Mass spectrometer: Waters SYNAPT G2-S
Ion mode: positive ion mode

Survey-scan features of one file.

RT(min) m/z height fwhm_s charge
12.89 661.501 3.0e2 6 -
12.89 105.954 2.5e2 9 -
12.90 845.693 7.9e2 12 -
12.90 844.683 7.9e2 23 -
12.90 954.733 6.3e2 14 -
12.90 775.619 5.3e2 10 -
12.90 621.366 5.3e2 21 -
12.90 841.717 4.8e2 7 -
12.90 689.531 4.5e2 16 -
12.90 577.437 4.2e2 11 -
12.90 575.501 4.2e2 12 -
12.90 917.698 3.7e2 20 -
12.90 572.489 3.6e2 14 -
12.90 635.486 3.5e2 19 -
12.90 773.614 3.2e2 13 -
12.90 388.393 3.0e2 13 -
12.90 973.655 2.9e2 17 -
12.90 821.652 2.7e2 12 -
12.90 430.244 2.5e2 16 -
12.90 763.564 2.5e2 7 -
12.90 905.754 2.4e2 12 -
12.90 578.338 2.4e2 6 -
12.90 671.456 2.3e2 11 -
12.93 817.666 1.6e3 17 1
12.93 810.752 1.4e3 24 1
12.93 782.726 1.2e3 9 -
12.93 808.736 1.2e3 8 1
12.93 836.765 1.1e3 33 -
12.93 705.502 1.0e3 11 -
12.93 895.715 8.5e2 11 -
12.93 551.503 7.9e2 12 1
12.93 857.706 7.5e2 8 -
12.93 829.676 7.2e2 8 -
12.93 891.670 7.0e2 10 1
12.93 776.538 5.7e2 13 -
12.93 921.728 5.5e2 45 -
12.93 806.721 5.5e2 28 -
12.93 813.696 5.2e2 12 -
12.93 761.566 5.2e2 30 -
12.93 900.799 5.0e2 15 1
